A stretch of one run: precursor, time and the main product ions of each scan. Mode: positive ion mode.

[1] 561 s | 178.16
83.9957   8
87.8915   13
94.1182   1
96.0829   2
104.8880   97
107.0829   3
118.8863   4
120.9789   2
132.0452   3
132.9520   4
134.0351   2
134.8607   4
136.0760   5
137.0599   4
147.9246   2
149.0396   3
150.0124   9
151.1197   1
158.0470   4
159.9919   35
161.0081   100

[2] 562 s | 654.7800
368.3810   2
415.1649   2
463.3501   2
474.9955   3
493.9306   2
501.2652   3
527.2761   2
538.2210   2
539.6868   3
554.2548   3
567.1542   4
569.4261   3
570.3296   2
583.3439   3
584.3997   3
591.1580   6
592.2030   12
593.2883   14
595.2025   6
596.4286   2
600.0788   4
600.8979   5
608.2845   3
609.0445   12
610.2450   15
611.2051   21
617.5457   2
618.1063   12
619.1896   20
620.0784   3
622.3512   4
623.3455   5
636.2012   100
637.1406   81
638.1169   10
645.1466   3

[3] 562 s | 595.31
301.2223   2
353.1220   2
400.1877   2
423.1440   2
468.1947   3
479.3112   3
505.1537   2
507.1397   4
515.0920   2
515.6256   2
518.1672   2
521.5008   2
523.3043   2
524.1784   3
533.0366   5
534.2286   3
536.1442   2
541.9235   2
545.2617   2
548.8547   3
549.3572   3
550.3448   3
551.1743   17
551.9371   4
552.5057   3
559.2018   9
559.9418   7
562.5210   5
563.4193   5
566.4741   2
567.2291   3
576.2957   3
577.1769   79
578.2123   100
586.1108   4
586.7744   3

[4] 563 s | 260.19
110.9162   2
147.0054   1
156.0716   100
161.1530   2
162.0323   1
171.1641   1
173.0802   2
174.1328   2
175.1374   5
177.9839   1
186.1562   2
188.0817   12
189.1997   2
189.9753   2
199.1479   2
200.0750   3
200.9703   4
204.1031   1
205.0617   2
214.1083   5
215.0005   4
216.0967   4
217.1102   3
218.1190   39
224.1310   3
227.9839   1
228.8844   2
230.2173   1
230.9596   3
232.1114   5
233.1558   2
238.9763   1
242.0321   32
243.0093   13
245.0430   3
245.7697   1

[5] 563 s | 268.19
92.9313   2
103.0431   2
109.0184   2
112.0354   2
138.0108   2
147.0033   2
148.8120   2
163.0538   11
167.0477   2
168.1064   5
175.0179   2
187.2388   3
188.1919   2
193.1872   2
194.0586   3
200.2086   2
203.0594   2
205.0918   9
207.9620   8
210.2067   4
212.1266   6
222.0691   14
222.9898   7
224.0239   7
225.1519   2
226.2232   5
227.1577   2
232.2044   8
233.1312   5
236.0910   5
238.1318   3
240.0768   11
241.1552   2
250.0605   100
251.1145   19
253.1967   2

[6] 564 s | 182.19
82.9584   7
98.0700   1
99.9574   100
126.0844   1
136.0413   1
138.0211   1
139.9790   5
154.1022   3
163.9586   10
165.0704   1

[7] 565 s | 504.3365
177.1100   4
221.0783   3
265.1055   3
309.3336   1
353.0942   2
370.1451   1
371.2397   3
390.2440   2
396.2897   2
397.0193   2
401.2303   2
414.1585   2
415.2932   5
424.4425   2
440.2101   2
441.0919   3
442.2167   4
443.2784   2
444.2781   2
451.0329   2
458.0212   1
459.0889   100
460.2850   11
461.1970   2
463.3675   1
468.1818   10
468.9515   10
472.2372   1
473.1760   3
474.1982   2
476.1341   2
486.1392   59
487.1175   28
488.1912   2
495.2858   7
495.9140   3

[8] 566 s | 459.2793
133.0003   8
176.9779   13
221.0293   6
265.0924   7
308.9910   6
330.1177   3
332.1275   2
359.3163   3
367.9321   3
369.1434   3
370.2957   3
371.2810   10
374.2748   2
385.1300   3
395.1129   4
396.2012   4
397.2755   7
398.2339   6
399.1297   3
400.2506   2
401.2404   3
412.3320   3
413.1598   8
414.1047   8
415.1902   21
416.1696   9
417.1045   2
422.3676   2
423.1382   14
424.1402   10
427.1724   5
432.2533   3
440.2860   19
441.1863   100
442.1815   40
450.2814   3

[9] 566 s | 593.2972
217.0628   18
218.1526   14
276.0873   11
277.2190   5
278.3054   3
380.3512   2
398.2235   22
399.2599   5
447.2043   2
462.1249   2
471.8815   3
472.3979   7
506.2956   2
513.1990   4
521.2883   7
522.2123   3
530.1177   2
531.1555   13
532.2123   9
533.0859   6
539.1883   2
547.3298   4
548.3828   9
549.3613   18
550.3036   3
556.3344   2
557.1946   8
558.0483   5
561.0043   3
562.3113   2
563.2988   2
565.1165   2
574.4861   7
575.1707   100
576.1555   31
583.7008   3

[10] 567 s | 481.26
281.1549   3
348.0335   2
353.0873   2
377.0995   3
378.1241   4
392.1508   3
393.0403   3
399.1117   3
401.2291   4
409.0711   3
410.0727   3
417.1510   4
418.1712   3
419.1787   8
420.1356   9
421.1202   9
422.1104   4
433.0230   3
434.1915   3
435.1915   8
436.2860   8
437.2223   21
438.2456   7
443.0598   3
444.1287   6
445.0517   16
446.1484   8
449.0881   8
450.0381   5
452.1824   2
462.2076   42
463.1422   100
464.1609   46
471.7901   6
472.5246   2
473.2461   3

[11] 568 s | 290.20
139.9860   8
147.0712   5
174.0844   6
176.1832   4
186.1603   4
188.1390   6
189.1237   3
191.9921   3
201.2297   5
202.2126   5
203.1455   3
204.0250   4
216.1589   15
218.0722   5
220.1258   5
227.1440   6
227.9881   4
231.1655   5
232.0725   4
243.2142   4
244.0797   27
245.2600   4
246.1759   16
247.0725   5
248.0637   5
254.1375   8
255.0093   5
258.1144   69
259.2380   4
260.2069   5
262.2067   9
271.0880   11
272.0708   100
273.0062   31
275.0981   6
281.2114   3

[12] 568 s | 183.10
92.9067   4
94.9752   4
98.8994   2
99.9668   6
100.8882   4
104.9140   1
110.9449   2
122.9735   19
125.0106   5
136.9919   5
141.0077   5
141.8819   10
147.0742   2
152.9954   100
155.0037   4
164.9351   89
165.8696   3

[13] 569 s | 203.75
83.9353   3
96.9409   3
113.9102   2
125.9772   59
127.0413   11
129.8324   5
133.1400   3
135.0948   9
138.0876   5
142.0768   2
143.0920   6
143.9940   9
145.0405   7
146.9532   6
148.0238   8
156.9582   7
158.0864   11
158.9871   14
160.0627   12
161.0582   9
161.9831   18
167.1353   9
167.9915   33
168.9935   2
171.1408   2
171.9517   3
174.1456   8
175.1197   23
176.0025   38
180.0962   3
183.0734   4
184.9798   33
186.0555   100
186.8735   10
188.0585   15
201.9199   3

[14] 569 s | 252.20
95.0297   2
98.0549   3
123.9870   1
134.0686   5
138.1098   1
143.0088   1
144.9888   1
148.9675   6
163.0816   3
167.1239   1
175.1113   3
178.2069   2
179.0310   3
180.1372   2
182.0915   3
189.1817   2
190.0052   3
192.0709   11
192.9308   3
196.0179   1
205.1890   5
206.1900   13
206.9995   5
208.1238   12
209.0126   4
210.0461   9
212.1289   1
215.9841   3
217.1248   7
220.0441   3
224.1175   9
225.1815   1
231.2496   2
234.0752   100
235.0438   17
243.1461   3

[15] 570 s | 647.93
376.9973   3
434.8879   3
478.4848   3
496.9201   3
519.1624   3
557.9589   4
559.5505   5
565.4182   5
567.3945   6
568.3029   4
573.5384   3
575.1786   5
583.0798   4
584.2460   5
585.1512   10
586.2734   16
588.2993   4
589.2241   3
593.3906   3
594.0885   3
601.1528   6
602.3196   6
603.2209   26
604.2159   21
611.2079   11
612.1532   12
612.8876   9
615.0521   5
616.1957   3
616.9786   3
629.1468   77
630.1935   100
631.1089   9
638.1876   5
638.6993   5
639.4413   6

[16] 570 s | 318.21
158.1559   2
161.9963   2
166.1226   2
172.0696   8
176.0762   2
185.9722   2
190.1595   2
203.9207   2
213.2072   2
214.1708   84
218.1493   2
228.1023   3
230.9992   2
232.1496   4
238.0780   3
244.1265   5
246.1194   3
248.1431   2
254.0798   5
256.1342   3
257.0614   2
258.0719   7
259.1206   4
262.0894   2
272.1405   16
273.0939   4
274.1095   15
275.9905   4
282.1853   7
283.1491   3
286.1507   4
287.2404   3
290.1348   11
300.0359   100
301.1531   17
309.6750   2

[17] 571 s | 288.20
115.9973   2
134.0573   6
158.0900   1
160.0110   1
172.0563   8
174.1007   2
175.1281   2
186.0091   1
198.1897   6
200.1122   20
201.1252   2
202.1907   1
214.1716   6
219.1208   1
224.9046   1
226.0740   2
227.0528   1
228.1559   5
229.0796   1
232.1680   2
242.1888   47
243.0701   5
244.2131   8
245.1601   2
246.1118   3
251.9732   2
256.0649   1
258.3083   1
260.2095   5
270.1492   100
271.0417   11
273.0731   2

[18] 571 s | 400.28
172.0313   11
201.0584   3
215.9641   3
229.0527   14
242.2546   4
257.2695   2
260.1853   22
286.0090   3
298.1026   3
300.2089   2
312.0003   3
314.0245   3
320.2772   2
324.9695   2
329.2163   3
338.3323   6
339.1769   5
340.4213   5
342.1005   3
346.8568   5
354.0677   13
355.1340   8
356.1483   15
357.2153   7
358.0088   4
364.0883   14
365.0415   12
368.1632   5
369.0724   3
372.1988   6
373.0913   3
381.7140   8
382.2673   100
383.1740   30
384.2459   2
391.4595   7

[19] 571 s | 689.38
308.3331   2
393.2323   5
495.2459   3
499.4208   2
508.1022   2
526.2232   2
543.2369   2
545.4048   2
560.3694   4
591.0430   3
599.2396   2
601.1655   3
603.1134   3
606.7399   4
607.3873   3
609.3885   3
613.3345   4
620.8881   2
624.9822   4
627.1133   9
627.9522   4
628.4857   2
630.1398   4
643.1909   4
643.9366   3
645.3074   21
646.1205   6
653.2120   20
654.2601   7
657.0146   7
657.7607   4
667.5768   2
670.3179   8
671.1852   100
672.1769   44
680.2852   8

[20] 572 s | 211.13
83.8874   3
84.9257   3
86.1183   2
94.8597   7
98.9845   7
108.9421   5
110.9655   1
116.0265   1
122.9808   1
128.8972   3
133.1194   6
135.0010   3
136.9212   4
139.0095   1
141.0361   5
146.9192   6
149.0099   2
151.0340   20
151.8765   2
153.0160   13
155.1288   1
165.0522   10
166.0600   4
167.0391   5
167.8714   3
169.1750   13
169.9831   1
175.0721   12
179.0177   8
180.0279   2
181.1310   2
183.1146   17
193.0218   100
194.0266   10

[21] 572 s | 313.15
105.1017   1
131.0951   1
148.0250   6
149.0288   14
165.9338   27
209.2007   1
223.1770   2
234.9990   1
241.0327   1
251.2976   1
253.0990   1
264.1383   3
266.9580   5
267.9466   1
269.0696   3
277.1398   3
281.0576   2
285.0533   2
295.0638   31
296.1382   100
304.2687   2

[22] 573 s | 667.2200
412.1647   2
463.2496   3
535.0732   4
537.2217   2
539.2051   2
548.1121   2
551.6011   2
561.4001   2
568.9632   4
587.1376   5
592.7277   3
593.4302   3
595.4252   3
599.1915   3
603.3143   3
604.2417   4
605.1282   9
606.2531   4
607.4572   3
608.2399   2
616.9398   3
620.3293   2
621.2200   6
622.2853   9
623.1432   14
624.2162   5
630.3427   8
631.0872   11
632.0383   7
635.2535   4
635.8546   2
648.3597   39
649.1938   100
650.3013   18
657.3598   2
658.0579   4

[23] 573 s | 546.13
355.3738   1
397.8462   1
424.3678   2
428.2310   2
446.1866   2
454.2226   2
464.1215   2
465.3414   1
466.1817   2
468.3142   1
482.1393   3
483.1530   4
484.2137   8
485.1621   6
486.2371   2
487.0660   3
488.5043   2
493.2508   2
496.0573   1
499.2834   2
500.1137   10
500.9067   5
501.5091   3
502.2500   18
503.1789   3
509.1528   6
510.0516   14
511.0067   8
514.2468   4
527.3204   36
528.1349   100
529.1195   21
530.2567   1
531.0057   1
536.5024   3
537.5416   4

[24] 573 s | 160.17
97.9355   5
110.8999   7
114.1057   2
128.0185   100
132.0721   4
141.9309   16
142.9079   5

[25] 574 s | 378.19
276.1314   1
287.1906   1
288.0930   4
290.1593   1
296.2565   1
297.0272   1
314.1262   2
315.0854   2
316.1499   3
317.1441   2
318.0633   2
319.1351   1
331.3630   1
332.1950   7
333.2004   4
334.1837   6
335.1577   1
342.1742   5
343.0756   1
345.1035   1
346.1973   2
349.1596   1
350.2444   2
359.1411   11
360.1702   100
361.1374   23
368.9855   2

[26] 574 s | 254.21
87.9290   9
101.9654   13
113.9370   1
114.9245   1
116.0312   2
129.9068   6
143.9219   1
148.0097   14
158.1176   1
162.0162   10
164.1402   1
170.0417   2
176.1135   2
180.0461   100
192.1133   1
194.1390   3
195.0837   2
198.1902   1
208.0596   3
210.0931   3
211.9712   2
220.0537   2
221.9410   1
225.9259   2
227.1137   1
236.0651   34
237.0345   13

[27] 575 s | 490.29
234.1629   3
276.1845   2
328.1814   2
330.2065   2
331.0067   2
362.2182   2
373.2748   2
385.1758   2
392.2858   3
402.2439   2
408.1730   3
410.2635   3
418.0275   5
419.3466   2
426.1707   4
427.0408   5
428.2113   8
429.1598   4
430.2482   6
436.9694   6
444.0666   10
445.0125   8
446.2093   15
447.2933   7
453.4354   3
454.1382   11
455.0283   18
458.1644   8
461.4671   2
462.2608   3
471.3018   8
472.1678   100
473.1213   94
474.2634   4
480.4672   3
481.3821   6

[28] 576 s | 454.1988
176.2249   5
177.0616   2
178.1064   5
220.1971   18
221.0830   3
244.1494   2
248.1230   7
260.3134   2
262.1932   10
263.1412   7
276.1477   8
277.1839   2
288.1224   3
290.2466   2
306.1403   3
312.1942   2
334.1710   14
335.2459   3
348.1634   4
349.1440   2
356.2123   3
366.1904   3
374.3216   4
392.1978   100
393.1088   22
400.1883   6
408.2467   3
409.2099   4
410.1853   44
411.1791   10
417.1954   2
418.2047   16
419.2060   6
435.2315   11
436.1786   40
437.1730   10

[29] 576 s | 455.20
134.9545   3
176.0657   8
178.1229   9
190.1273   3
219.1558   5
220.1202   33
221.1875   8
244.0842   4
248.0870   10
260.2043   5
261.2909   4
262.1626   11
263.1158   15
276.1607   14
277.0904   4
288.1695   6
334.2292   26
335.1348   7
348.1475   6
350.2149   4
374.0862   3
392.1346   100
393.1663   45
394.1242   63
395.1520   4
400.2964   9
409.1515   6
410.1548   49
411.2458   24
412.2260   22
418.2722   27
419.1714   14
423.1394   4
436.1414   35
437.1176   44
438.0937   21

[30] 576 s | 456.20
176.0633   5
178.1469   4
179.0237   3
219.1229   4
220.1424   21
221.2254   9
248.1227   6
261.1497   3
262.1504   10
263.0949   13
264.1832   3
276.2002   8
277.0931   5
288.1037   4
334.1705   17
335.2155   8
350.1360   5
392.0768   5
393.1180   39
394.0865   100
395.1721   19
396.2115   3
400.1406   7
410.0903   10
411.2999   22
412.1436   45
413.1990   12
418.2714   12
419.2431   12
420.1613   10
421.0387   6
424.1504   6
437.2028   26
438.1748   70
439.0605   19
447.2643   3

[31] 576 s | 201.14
92.9971   3
111.0107   6
113.8392   4
122.9231   2
125.9168   6
127.0415   6
129.1180   11
141.1138   9
143.0318   6
145.1174   60
145.9714   19
150.9389   3
153.0733   4
155.0949   11
156.0322   4
157.0237   4
158.0036   3
159.0612   100
160.0157   31
164.9851   10
166.1532   3
172.2041   10
173.1455   31
183.0603   47
184.1406   10
186.2263   30
191.9934   3

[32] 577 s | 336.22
123.9494   1
190.0747   1
246.1622   1
250.1248   1
260.1513   2
271.1792   1
272.1771   13
273.0764   1
274.1163   2
276.1788   2
290.1974   15
291.1632   3
292.1363   5
300.2297   10
301.1171   2
308.1285   1
318.1742   100
319.0821   10

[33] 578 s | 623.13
311.1544   3
477.0602   3
495.1345   5
499.3148   4
533.3095   7
535.1766   5
541.2275   5
542.8690   3
543.4998   5
551.6472   3
552.2445   3
559.1936   3
560.2543   5
561.1827   13
562.1326   3
563.0987   4
569.0367   6
573.4924   4
577.0362   7
578.0241   17
578.5402   6
579.2220   33
579.9472   4
586.2100   7
587.1807   26
588.2655   3
590.3221   3
591.3690   5
592.7957   4
594.3298   3
596.7581   7
604.1618   44
605.1674   100
606.1071   20
613.7092   8
614.2258   3

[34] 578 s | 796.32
452.4243   5
464.1057   4
468.1536   3
543.9367   4
545.7988   3
593.4757   3
628.1512   3
628.9356   3
650.2338   9
662.9227   3
709.1737   8
714.1039   3
716.4763   3
733.6213   4
734.1913   7
735.2456   4
742.5798   8
745.5287   3
746.6266   3
748.2355   4
750.1614   6
751.3029   7
752.2973   37
753.3205   8
760.3369   17
761.1733   5
764.0778   8
765.2092   4
765.9455   3
773.7374   6
777.7685   8
778.2910   100
779.1101   10
779.6937   4
781.8732   4
786.8082   6

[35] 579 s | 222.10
69.9286   2
87.9014   21
97.9336   9
101.9813   6
115.9882   16
129.9099   29
131.9899   1
137.9971   3
138.9081   1
143.9826   6
146.9355   3
147.9511   83
149.1002   1
150.0191   2
150.8620   2
162.0104   6
162.9499   2
164.1057   3
165.9092   1
176.0174   8
177.1839   3
178.0697   7
179.1250   3
180.0447   8
189.9384   1
192.0612   1
193.1334   1
194.0571   7
203.0409   9
204.0284   100
204.9545   8
222.0973   32

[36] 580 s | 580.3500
315.2548   2
351.1285   2
400.0608   2
415.1915   2
430.2789   2
435.2776   2
439.3110   3
456.1198   2
482.1721   3
490.4143   3
492.2971   4
498.2380   3
499.4321   3
500.0631   2
508.1319   3
518.2285   9
519.1245   4
520.1616   3
521.2661   3
526.1218   3
527.1052   25
534.1412   5
535.0743   6
536.2288   12
537.1401   8
539.0640   2
544.0872   12
545.1093   14
548.1113   5
549.3866   6
561.4568   6
562.1826   100
563.1169   29
564.1653   4
570.5460   3
571.1898   6

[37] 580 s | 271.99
100.0050   3
143.9837   4
170.0235   2
186.1273   4
194.1358   4
198.1765   5
199.0958   2
200.2350   2
201.0811   2
204.0768   3
210.1401   4
211.1978   7
212.0529   7
213.1711   3
215.1803   3
216.0825   3
223.2281   3
225.0659   6
226.0710   14
227.0851   9
228.0885   8
228.9921   4
230.1071   8
236.2038   4
237.1451   3
240.2121   5
241.1130   4
242.2989   5
243.1073   6
244.1661   14
251.0125   4
253.1150   31
254.0401   100
255.0205   9
257.1090   6
263.1584   3

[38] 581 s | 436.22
125.9696   15
143.0921   4
168.0235   5
170.0463   26
232.1940   3
277.1524   3
288.3505   2
319.1352   4
344.1899   2
345.2106   3
346.2871   3
347.1164   3
354.1703   2
363.0841   60
365.3746   2
372.0148   4
373.1910   3
374.2902   6
375.0768   12
376.0906   4
376.9452   4
387.1263   2
390.1709   9
391.1848   15
392.2280   16
393.1764   4
400.1766   14
401.2750   7
404.1476   6
405.0282   2
406.4076   3
412.6976   2
417.2143   12
418.1692   100
419.1357   23
427.0116   3

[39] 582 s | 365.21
147.0119   4
187.0850   6
214.9950   2
231.1039   14
232.1731   3
250.1512   2
252.1792   2
257.0757   2
266.2178   2
281.0923   22
282.1606   4
285.1252   2
290.2299   3
301.1426   3
302.2067   3
303.1570   5
304.1563   5
305.0042   4
306.1460   4
309.0736   4
318.1739   2
319.1229   10
320.2031   10
321.2042   28
322.1392   6
329.2048   8
330.1579   4
333.1752   3
336.2151   2
337.3079   3
346.2603   14
347.1234   72
348.1387   100
349.3660   2
356.1324   2
356.7022   2

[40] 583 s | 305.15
159.0283   2
165.1207   2
174.9450   2
177.1136   2
187.0959   2
200.0552   2
205.0168   100
206.0926   7
218.1621   2
223.1022   2
229.9288   2
231.0825   4
232.2016   2
233.1351   2
234.1413   2
243.0667   5
244.1043   2
245.2266   9
246.1241   5
247.1701   2
247.9630   3
257.1438   2
259.1382   20
260.1837   4
261.2407   10
262.0515   3
263.1569   3
269.2158   5
272.1427   2
273.1358   4
275.1323   22
276.2495   4
277.2088   5
286.2059   17
287.0176   73
288.1142   14

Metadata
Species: Ircinia campana
Instrument: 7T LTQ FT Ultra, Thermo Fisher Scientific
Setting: near-shore hard bottom reef
Treatment: exhalent seawater
Material: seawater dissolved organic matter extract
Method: reverse phase LC, positive ESI, FT-ICR
Study: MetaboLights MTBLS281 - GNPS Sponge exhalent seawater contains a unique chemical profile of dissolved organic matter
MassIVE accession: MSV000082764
